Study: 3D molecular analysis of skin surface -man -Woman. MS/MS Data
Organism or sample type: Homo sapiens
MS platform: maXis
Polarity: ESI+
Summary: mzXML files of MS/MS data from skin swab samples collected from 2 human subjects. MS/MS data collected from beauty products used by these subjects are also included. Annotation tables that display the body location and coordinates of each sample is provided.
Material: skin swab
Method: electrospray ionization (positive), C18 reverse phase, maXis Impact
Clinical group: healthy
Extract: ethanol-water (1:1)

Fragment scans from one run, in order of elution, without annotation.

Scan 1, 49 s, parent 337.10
strong (>30%): 131.00 148.05 151.88 153.29 180.92 183.69 197.94 209.56 244.99 297.59 310.40 321.32 328.15 335.20 337.10
medium (5-30%): 180.98 212.21 219.05 290.78 294.40 331.06

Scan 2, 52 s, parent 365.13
strong (>30%): 365.13
medium (5-30%): 163.15 173.07 193.69 198.11 243.09 317.48 324.24 352.59
weak (<5%): 110.18 215.03 215.14 221.24 353.75 363.27 365.21 365.29

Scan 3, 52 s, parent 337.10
strong (>30%): 131.56 239.10 265.09 279.06 285.28 314.97 335.12 337.10 337.17
medium (5-30%): 235.13 256.09 337.41
weak (<5%): 204.15

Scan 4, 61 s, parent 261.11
strong (>30%): 261.12
medium (5-30%): 110.28 116.22 125.00 130.66 151.40 155.54 191.97 198.01 199.38 212.99 224.98 233.93

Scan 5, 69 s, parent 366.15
strong (>30%): 107.52 149.42 283.12 366.14
medium (5-30%): 108.01 193.14 225.15 233.85 246.05 275.04 287.03 321.97 325.86 327.18 358.14 364.18 365.89 366.09 366.33
weak (<5%): 265.20

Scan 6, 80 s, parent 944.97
strong (>30%): 688.79 748.24 788.17 918.27 944.76 945.03
medium (5-30%): 125.37 221.51

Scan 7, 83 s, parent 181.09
strong (>30%): 128.83 140.05 141.96 156.13 157.97 159.97 165.17
medium (5-30%): 82.89 97.97 100.93 122.77 141.37 156.15 158.16 163.11

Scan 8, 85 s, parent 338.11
strong (>30%): 141.52 148.52 151.01 178.49 203.80 207.01 208.13 223.17 294.13 303.24 306.24 314.21 338.11
medium (5-30%): 314.13

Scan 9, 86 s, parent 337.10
strong (>30%): 337.11
medium (5-30%): 181.04 191.74 197.89 200.87 249.25 263.00 330.88 337.24

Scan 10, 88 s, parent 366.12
strong (>30%): 123.96 247.89 262.99 266.42 273.90 319.26 335.00 341.17 365.88 366.14 366.34
medium (5-30%): 306.27 323.07 362.72

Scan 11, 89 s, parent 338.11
strong (>30%): 162.92 207.01 217.95 227.09 240.51 247.96 249.14 255.12 263.00 321.21 338.11 338.34
medium (5-30%): 76.20 142.94 267.07 270.01 336.21

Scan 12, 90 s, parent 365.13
strong (>30%): 365.14
medium (5-30%): 151.63 153.99 154.69 164.44 177.10 204.56 237.94 324.57 341.78 341.81 361.53 363.12 363.24 364.82 365.40
weak (<5%): 151.37 259.46 365.25

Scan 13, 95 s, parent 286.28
strong (>30%): 149.10 154.30 178.96 228.23 261.24 281.01 284.27 286.29
medium (5-30%): 197.12 269.65

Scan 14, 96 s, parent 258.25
strong (>30%): 103.07 103.98 152.96 171.06 173.98 237.94 256.27 258.18
medium (5-30%): 171.84 187.16

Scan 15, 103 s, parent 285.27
strong (>30%): 77.10 107.98 115.08 117.09 123.12 127.11 146.44 148.81 148.98 157.14 162.82 169.02 171.23 187.06 196.87 203.07 212.00 283.11 283.15 285.28
medium (5-30%): 125.79 223.20

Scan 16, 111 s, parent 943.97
strong (>30%): 365.17 629.39 680.99 690.72 765.73 799.45 943.98
medium (5-30%): 123.11 352.22 382.84 435.42 567.85 603.93 627.16 633.75 687.09 713.86 717.71 718.60 754.67 779.83 798.35

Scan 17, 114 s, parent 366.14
strong (>30%): 76.84 179.10 191.97 200.62 235.90 259.09 267.28 273.99 304.60 311.83 315.97 316.77 317.19 323.22 342.17 363.84 364.25 364.30 366.14 366.21
medium (5-30%): 100.99 363.26

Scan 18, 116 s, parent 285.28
strong (>30%): 238.26 267.27 283.26 285.28
medium (5-30%): 87.65 113.06 132.09 152.95 187.17 190.18 229.23 242.98 244.23 257.02 265.14 265.17 270.17 283.15 283.29
weak (<5%): 117.09

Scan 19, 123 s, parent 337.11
strong (>30%): 337.10
medium (5-30%): 77.18 97.22 112.18 124.01 130.22 192.46 225.59 227.93 231.52 253.95 254.25 257.26 258.03 272.42 272.89 275.13 291.05 299.97 333.14 335.20 337.28

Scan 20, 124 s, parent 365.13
strong (>30%): 365.13
medium (5-30%): 87.53 158.99 195.59 211.84 225.52 244.11 279.09 345.05 345.41 361.99

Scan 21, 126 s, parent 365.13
strong (>30%): 365.13
medium (5-30%): 81.67 82.84 103.67 140.87 228.15 278.66 304.24 305.86 320.10 330.84 361.16 363.48 365.18 365.45

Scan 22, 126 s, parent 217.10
strong (>30%): 180.95 187.92 193.99 217.01 217.09 217.11
medium (5-30%): 217.03 217.13

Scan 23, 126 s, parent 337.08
strong (>30%): 337.11
medium (5-30%): 117.70 172.60 227.04 258.94 271.09 295.19 319.21 319.61 337.00 337.22 337.31
weak (<5%): 260.13

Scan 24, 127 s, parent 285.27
strong (>30%): 89.53 103.08 164.94 173.16 181.16 205.18 205.21 216.01 244.94 267.28 285.28
medium (5-30%): 191.75 239.01 257.02 265.21 268.20
weak (<5%): 183.42

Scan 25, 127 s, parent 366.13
strong (>30%): 75.18 99.36 105.03 128.91 228.85 235.02 238.73 260.43 264.50 272.95 280.70 283.49 323.22 339.22 343.88 343.95 351.75 366.14 366.20

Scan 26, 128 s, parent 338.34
strong (>30%): 75.96 78.62 171.09 197.01 225.05 290.02 299.22 321.99 336.78 338.11

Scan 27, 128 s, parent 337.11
strong (>30%): 337.10
medium (5-30%): 79.38 142.96 143.35 151.10 189.07 198.95 229.08 234.96 251.12 291.57 304.90 310.71 311.06 313.97 319.36 335.13 335.23 335.27 337.04
weak (<5%): 301.47 332.46

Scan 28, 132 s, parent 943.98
strong (>30%): 676.97 820.50 943.99
medium (5-30%): 181.07 444.77 467.53 480.89 539.87 661.79 758.49 766.39 784.89 817.71 837.41 940.40 943.88
weak (<5%): 798.65

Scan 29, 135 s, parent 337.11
strong (>30%): 337.11
medium (5-30%): 131.00 151.01 167.12 173.57 218.15 220.07 233.04 243.05 247.04 261.59 270.98 280.90 291.14 299.06 299.16 301.66 311.92 334.22 334.61 335.22 336.82

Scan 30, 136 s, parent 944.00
strong (>30%): 310.94 719.98 943.99
medium (5-30%): 328.80 488.91 541.85 566.97 573.78 574.57 575.02 627.59 706.58 824.21 837.22 939.14 941.16

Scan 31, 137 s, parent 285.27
strong (>30%): 115.03 151.01 196.18 205.83 223.20 267.16 285.28
medium (5-30%): 149.98 215.20 266.15

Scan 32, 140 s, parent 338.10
strong (>30%): 78.95 130.09 153.27 173.93 207.05 220.85 265.97 276.18 283.78 293.09 314.14 314.22 319.20 336.02 337.74 337.90 338.10
medium (5-30%): 338.17

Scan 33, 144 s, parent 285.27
strong (>30%): 285.28
medium (5-30%): 159.05 169.20 200.98 223.20 241.27 243.98 244.14 247.13 263.30 268.03 269.21

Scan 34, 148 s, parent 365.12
strong (>30%): 365.13
medium (5-30%): 109.47 178.48 180.65 180.68 192.11 211.15 211.87 216.14 218.20 250.37 250.86 273.84 284.91 287.41 303.58 313.64 322.42 331.29 334.37 354.68 365.27

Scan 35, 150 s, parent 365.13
strong (>30%): 365.14
medium (5-30%): 129.99 135.86 177.09 177.86 191.02 193.06 193.99 199.80 230.47 242.46 243.11 243.52 251.10 263.27 271.79 284.51 289.20 296.02 306.28 317.14 365.22

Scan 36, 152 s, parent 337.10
strong (>30%): 337.10
medium (5-30%): 135.08 156.76 205.78 223.10 224.06 230.31 239.10 244.90 246.00 250.18 254.70 260.22 270.05 277.24 285.73 307.54 312.91 317.06 335.23 337.15 337.22

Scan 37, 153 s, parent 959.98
strong (>30%): 135.05 530.61 738.89 831.43 831.57 959.96
medium (5-30%): 313.16 396.81 590.44 673.46 701.53 831.17 861.88

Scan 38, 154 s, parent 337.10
strong (>30%): 337.10
medium (5-30%): 75.58 143.22 151.28 151.47 183.03 192.79 226.13 246.98 268.01 279.30 280.80 299.15 315.02 330.91 331.21 335.22 336.77
weak (<5%): 94.47 176.98

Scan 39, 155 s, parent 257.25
strong (>30%): 89.33 143.40 255.27 257.25
medium (5-30%): 129.05 160.99 187.18 201.18 238.02 240.02
weak (<5%): 112.45

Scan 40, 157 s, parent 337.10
strong (>30%): 337.10
medium (5-30%): 99.72 115.29 120.22 136.89 137.75 151.16 154.14 174.02 202.77 234.96 237.57 245.00 274.46 278.02 292.48 297.92 323.23 332.22 334.66 335.18 337.25

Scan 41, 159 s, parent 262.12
strong (>30%): 107.03 113.06 219.94 242.20 262.14
medium (5-30%): 162.66 220.52

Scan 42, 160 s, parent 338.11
strong (>30%): 78.04 91.44 116.22 163.60 171.19 177.16 195.02 242.09 242.59 264.83 278.22 279.00 286.03 295.15 296.30 304.87 323.08 331.53 338.11 338.27 338.31 338.34

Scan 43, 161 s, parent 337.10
strong (>30%): 337.11
medium (5-30%): 99.24 101.09 117.38 152.19 166.58 194.02 207.07 213.79 223.49 236.34 278.86 282.28 286.02 291.20 310.70 322.24 335.12 335.16 335.22 335.27 337.22

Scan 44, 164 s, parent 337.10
strong (>30%): 337.10
medium (5-30%): 111.85 128.11 181.06 194.92 201.05 207.13 210.20 217.14 252.11 252.15 261.88 276.68 283.08 289.52 291.04 295.32 297.41 303.32 310.91 335.19 337.19

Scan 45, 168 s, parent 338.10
strong (>30%): 106.50 136.11 165.11 168.66 197.23 201.01 230.13 234.89 265.17 280.88 291.91 294.73 321.31 324.70 336.21 338.10
medium (5-30%): 108.38 118.33 218.19

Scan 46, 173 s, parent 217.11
strong (>30%): 190.77 217.11
medium (5-30%): 119.49 126.02 199.09 215.12 217.33

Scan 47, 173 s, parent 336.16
strong (>30%): 98.97 180.73 211.08 217.12 225.12 266.47 293.05 295.19
medium (5-30%): 207.02

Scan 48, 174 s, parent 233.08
strong (>30%): 146.07 184.13 187.98 211.99 233.08
medium (5-30%): 120.63 120.94 190.95 205.03 231.17
weak (<5%): 135.56

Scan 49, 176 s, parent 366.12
strong (>30%): 86.94 189.04 213.08 229.85 250.11 264.80 276.95 307.16 311.77 342.23 357.55 366.14 366.19
medium (5-30%): 99.49 169.82 227.92 320.97 322.73 354.67 358.88 359.88

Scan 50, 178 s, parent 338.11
strong (>30%): 88.46 98.97 127.21 158.91 195.37 202.77 231.20 260.50 297.41 303.31 338.10
medium (5-30%): 140.72

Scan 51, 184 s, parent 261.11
strong (>30%): 114.97 186.83 259.10 259.13 261.11
medium (5-30%): 154.27 179.83 200.75 228.81 237.05 242.87 245.00 259.26

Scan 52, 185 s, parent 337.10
strong (>30%): 337.10
medium (5-30%): 152.64 153.86 172.86 189.10 190.44 199.67 212.29 235.34 245.61 251.17 254.21 294.99 295.19 314.23 318.96 334.84 335.18 337.43
weak (<5%): 158.99

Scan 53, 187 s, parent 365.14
strong (>30%): 365.13
medium (5-30%): 93.03 107.98 110.97 119.13 128.42 158.93 217.99 233.08 268.06 268.11 304.91 341.23 342.17 342.90 348.85 358.77 358.82 364.77
weak (<5%): 332.34 350.90

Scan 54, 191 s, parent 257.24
strong (>30%): 257.25
medium (5-30%): 85.27 101.06 111.78 130.09 135.11 139.07 167.06 184.40 189.09 202.10 211.06 215.03 230.58 233.98 236.90 240.18 255.16 257.14
weak (<5%): 154.21

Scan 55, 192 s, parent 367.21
strong (>30%): 365.14
medium (5-30%): 147.26 164.93 235.91 244.59 258.59 286.29 295.96 301.87 317.89 325.12 329.08 345.01 345.07 350.31 362.14 365.51 367.16

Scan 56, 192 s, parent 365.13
strong (>30%): 365.14
medium (5-30%): 84.87 92.52 100.25 105.03 109.88 125.22 154.91 194.79 208.75 220.58 250.93 252.33 255.01 265.60 268.29 293.10 303.92 303.99 304.25 310.04 363.29

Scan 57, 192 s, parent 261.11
strong (>30%): 189.12 261.11
medium (5-30%): 77.52 140.98 210.95 226.93 259.04 259.12 260.96
weak (<5%): 180.68

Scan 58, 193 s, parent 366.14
strong (>30%): 111.64 119.87 150.95 153.02 169.05 232.45 261.13 285.27 286.91 297.23 306.19 306.66 309.14 312.61 329.12 330.88 334.92 338.13 341.07 355.50 363.54 366.14

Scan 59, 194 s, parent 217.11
strong (>30%): 135.05 203.99 217.11 217.13
medium (5-30%): 136.94 215.00

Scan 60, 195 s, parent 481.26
strong (>30%): 98.97 198.12 218.37 314.31 324.24 378.10 396.06 400.51 439.16 459.09 462.09 479.35 481.26
medium (5-30%): 319.98 365.13 366.99 367.26 370.97 385.96 435.31 462.27 481.35
